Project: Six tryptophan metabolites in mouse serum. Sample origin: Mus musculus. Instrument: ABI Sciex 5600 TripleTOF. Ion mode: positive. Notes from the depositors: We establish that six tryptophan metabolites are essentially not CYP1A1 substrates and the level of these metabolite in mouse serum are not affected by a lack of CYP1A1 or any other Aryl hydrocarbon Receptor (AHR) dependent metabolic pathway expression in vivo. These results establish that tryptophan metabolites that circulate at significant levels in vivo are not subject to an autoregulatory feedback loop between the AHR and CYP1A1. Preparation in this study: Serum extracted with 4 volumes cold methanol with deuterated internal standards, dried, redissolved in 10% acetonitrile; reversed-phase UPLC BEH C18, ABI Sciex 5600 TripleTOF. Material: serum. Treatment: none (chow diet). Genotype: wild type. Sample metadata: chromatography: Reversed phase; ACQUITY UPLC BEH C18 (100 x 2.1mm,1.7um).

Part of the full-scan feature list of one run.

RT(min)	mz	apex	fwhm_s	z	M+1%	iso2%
16.19	363.1619	6.8e2	13	-	-	-
16.19	850.5755	6.6e2	31	1	76	-
16.19	712.5388	6.2e2	36	-	-	-
16.19	353.2998	6.2e2	36	-	-	-
16.23	742.5337	1.1e3	13	-	-	-
16.23	686.4328	9.8e2	18	-	-	-
16.23	826.5436	8.8e2	34	-	-	-
16.23	802.5877	8.7e2	18	-	-	-
16.23	411.2648	8.7e2	49	-	-	-
16.23	402.7728	6.6e2	21	-	-	-
16.27	846.5467	1.2e3	23	-	-	-
16.27	361.1670	1.1e3	13	-	-	-
16.27	732.5970	8.3e2	16	-	-	-
16.27	801.0420	6.8e2	31	-	-	-
16.27	783.0609	6.0e2	18	-	-	-
16.27	820.5165	4.9e2	13	-	-	-
16.27	892.5845	4.7e2	23	-	-	-
16.32	756.1440	9.9e2	36	-	-	-
16.32	856.5824	9.2e2	26	-	-	-
16.32	802.5499	9.0e2	39	-	-	-
16.32	817.5617	8.8e2	26	-	-	-
16.32	717.5186	7.8e2	28	-	-	-
16.32	583.3230	5.0e2	16	-	-	-
16.32	510.3520	4.7e2	10	-	-	-
16.32	143.9585	3.8e2	16	-	-	-
16.36	768.5440	1.2e3	34	-	-	-
16.36	706.5892	1.1e3	52	-	-	-
16.36	398.3395	1.1e3	49	-	-	-
16.36	814.5465	1.0e3	21	-	-	-
16.36	782.0774	1.0e3	16	-	-	-
16.36	398.8417	9.5e2	60	-	-	-
16.36	311.2934	8.5e2	31	-	-	-
16.36	711.5368	7.3e2	28	-	-	-
16.36	505.3480	6.1e2	18	-	-	-
16.40	803.5854	1.0e3	13	-	-	-
16.40	774.5488	8.7e2	34	-	-	-
16.40	807.0580	8.4e2	39	-	-	-
16.40	868.7038	7.1e2	31	-	-	-
16.40	774.6348	4.4e2	31	-	-	-
16.45	852.5427	1.1e3	52	-	-	-
16.45	810.5284	1.0e3	60	-	-	-
16.45	888.6432	1.0e3	28	-	-	-
16.45	813.6042	8.2e2	36	-	-	-
16.45	367.3348	7.0e2	52	-	-	-
16.45	890.7620	6.9e2	16	-	-	-
16.45	733.6083	4.3e2	28	-	-	-
16.49	797.5260	1.1e3	39	-	-	-
16.49	776.5676	1.1e3	21	-	-	-
16.49	817.8376	5.1e2	16	-	-	-
16.53	361.1648	1.1e3	21	-	-	-
16.53	793.7092	1.1e3	34	-	-	-
16.58	811.0315	9.1e2	52	2	139	-
16.58	397.1801	7.1e2	47	-	-	-
16.58	407.3465	6.6e2	26	-	-	-
16.58	907.5716	6.5e2	34	-	-	-
16.58	862.5435	6.3e2	26	-	-	-
16.58	782.5035	3.2e2	26	-	-	-
16.62	853.5585	7.2e2	39	-	-	-
16.62	726.5336	7.2e2	31	-	-	-
16.62	802.6309	6.3e2	31	-	-	-
16.62	828.5964	4.3e2	28	-	-	-
16.62	821.5261	4.2e2	36	-	-	-
16.66	560.3706	1.3e3	13	-	-	-
16.66	776.5516	1.2e3	10	-	-	-
16.66	599.4996	1.0e3	47	-	-	-
16.66	520.3377	8.2e2	57	-	-	-
16.66	575.4992	7.9e2	18	-	-	-
16.66	892.8709	6.8e2	41	-	-	-
16.66	848.6445	6.8e2	106	1	76	-
16.66	721.5853	6.0e2	23	-	-	-
16.66	817.5926	5.3e2	23	-	-	-
16.66	601.5119	5.2e2	18	-	-	-
16.66	755.5690	4.2e2	21	-	-	-
16.71	384.3682	1.1e3	31	-	-	-
16.71	743.5698	1.0e3	18	-	-	-
16.71	789.5506	8.5e2	28	-	-	-
16.71	905.4752	5.4e2	52	-	-	-
16.71	372.3101	5.3e2	10	-	-	-
16.71	878.5371	4.1e2	10	-	-	-
16.75	751.5403	1.0e3	60	-	-	-
16.75	730.5298	9.5e2	16	-	-	-
16.75	399.2610	7.2e2	70	-	-	-
16.79	880.4691	1.0e3	28	-	-	-
16.79	894.5946	5.8e2	52	-	-	-
16.84	822.5445	1.3e3	31	-	-	-
16.84	826.5841	1.2e3	70	1	70	-
16.84	817.5524	1.1e3	49	-	-	-
16.84	742.5355	1.0e3	34	-	-	-
16.84	781.0679	9.5e2	26	-	-	-
16.84	862.5016	7.6e2	34	-	-	-
16.84	930.5661	7.5e2	21	-	-	-
16.84	874.5625	7.4e2	49	-	-	-
16.84	394.3495	7.1e2	10	-	-	-
16.84	805.6112	7.0e2	26	-	-	-
16.84	844.5373	5.4e2	31	-	-	-
16.88	850.5895	7.8e2	18	-	-	-
16.88	836.5398	7.0e2	28	-	-	-
16.88	363.1630	6.7e2	31	-	-	-
16.88	803.5389	5.8e2	16	-	-	-
16.88	786.5093	5.2e2	23	-	-	-
16.88	430.3753	4.3e2	18	-	-	-
16.92	771.5981	1.2e3	34	-	-	-
16.92	336.3259	1.1e3	16	-	-	-
16.92	422.3819	8.8e2	16	-	-	-
16.92	407.3407	8.3e2	13	-	-	-
16.92	466.4069	7.9e2	16	-	-	-
16.92	717.5220	7.6e2	62	-	-	-
16.92	795.0661	5.7e2	44	-	-	-
16.92	873.5450	5.6e2	10	-	-	-
16.92	433.7518	4.5e2	21	-	-	-
16.97	341.3036	1.0e3	18	-	-	-
16.97	774.5467	9.9e2	16	-	-	-
16.97	482.4034	9.5e2	21	1	39	-
16.97	824.5349	8.3e2	34	-	-	-
16.97	906.4800	7.6e2	47	-	-	-
16.97	488.3615	6.6e2	18	-	-	-
16.97	526.4301	6.3e2	13	-	-	-
16.97	421.3506	5.5e2	16	-	-	-
16.97	796.5162	5.3e2	26	-	-	-
16.97	377.3228	4.4e2	18	-	-	-
17.01	359.3146	1.2e3	18	-	-	-
17.01	438.3777	1.2e3	21	-	-	-
17.01	400.3100	9.5e2	18	-	-	-
17.01	441.2077	4.2e2	34	-	-	-
17.05	444.3360	1.2e3	21	-	-	-
17.05	676.4501	1.1e3	13	-	-	-
17.05	730.5308	5.9e2	49	-	-	-
17.05	601.5102	3.8e2	16	-	-	-
17.09	814.5459	8.0e2	54	-	-	-
17.09	813.5374	8.0e2	31	-	-	-
17.09	675.6704	6.0e2	16	-	-	-
17.09	783.0688	6.0e2	26	-	-	-
17.09	868.5211	5.8e2	36	-	-	-
17.09	824.6515	5.8e2	52	-	-	-
17.09	875.5811	4.5e2	31	-	-	-
17.14	850.5792	9.4e2	88	-	-	-
17.14	849.5436	8.3e2	49	-	-	-
17.18	782.0758	1.0e3	21	-	-	-
17.18	788.5485	9.9e2	49	-	-	-
17.18	802.5902	9.2e2	34	-	-	-
17.18	321.3137	8.4e2	21	-	-	-
17.18	852.5493	8.3e2	21	-	-	-
17.18	583.3210	4.6e2	36	-	-	-
17.18	389.1613	3.7e2	10	-	-	-
17.22	771.6060	1.2e3	18	-	-	-
17.22	838.5536	9.6e2	36	-	-	-
17.22	849.5691	7.8e2	18	-	-	-
17.22	360.3223	6.5e2	31	-	-	-
17.22	391.2826	5.5e2	85	-	-	-
17.22	744.4724	4.8e2	26	-	-	-
17.22	930.5696	4.7e2	18	-	-	-
17.22	787.5016	4.6e2	26	-	-	-
17.22	846.5999	4.3e2	18	-	-	-
17.22	184.0726	4.1e2	34	-	-	-
17.22	725.5500	4.1e2	39	-	-	-
17.27	842.5804	1.0e3	34	-	-	-
17.27	872.5575	1.0e3	28	-	-	-
17.27	479.3274	6.8e2	49	-	-	-
17.27	357.3003	6.7e2	39	2	53	-
17.27	726.5398	6.7e2	31	-	-	-
17.27	844.5726	5.7e2	34	-	-	-
17.27	688.5531	5.7e2	21	-	-	-
17.27	820.5271	5.6e2	34	-	-	-
17.27	802.6344	5.5e2	21	-	-	-
17.27	794.0561	5.1e2	16	-	-	-
17.27	544.3374	3.3e2	26	-	-	-
17.31	816.5730	1.2e3	28	-	-	-
17.31	892.5840	9.0e2	47	-	-	-
17.31	789.5526	8.7e2	36	-	-	-
17.31	825.5308	6.8e2	57	-	-	-
17.35	723.5362	1.2e3	28	1	64	-
17.35	313.1447	1.0e3	10	-	-	-
17.35	687.5480	7.6e2	44	-	-	-
17.35	868.6973	5.6e2	34	-	-	-
17.35	126.9611	4.7e2	150	-	-	-
17.35	859.5834	4.5e2	41	-	-	-
17.35	881.5103	3.9e2	44	-	-	-
17.35	758.4857	3.9e2	31	-	-	-
17.35	457.3495	3.2e2	26	-	-	-
17.35	335.1257	3.0e2	34	-	-	-
17.40	706.4957	1.0e3	10	-	-	-
17.40	747.5661	9.8e2	75	-	-	-
17.40	864.5255	6.5e2	21	-	-	-
17.40	805.0528	6.5e2	52	-	-	-
17.40	754.5719	6.1e2	41	-	-	-
17.40	803.5314	6.1e2	16	-	-	-
17.40	575.4990	5.1e2	34	-	-	-
17.40	793.7107	4.4e2	41	-	-	-
17.40	894.5969	3.9e2	21	-	-	-
17.44	776.5758	8.3e2	13	-	-	-
17.44	844.5406	6.7e2	18	-	-	-
17.44	802.6162	6.5e2	23	-	-	-
17.44	602.4146	4.0e2	10	-	-	-
17.44	873.5659	3.7e2	16	-	-	-
17.44	98.9603	3.7e2	73	-	-	-
17.44	446.3709	2.5e2	28	-	-	-
17.48	825.6371	3.8e2	23	-	-	-
17.48	925.7017	3.2e2	13	-	-	-
17.53	798.5908	1.2e3	28	-	-	-
17.53	682.5927	4.5e2	34	-	-	-
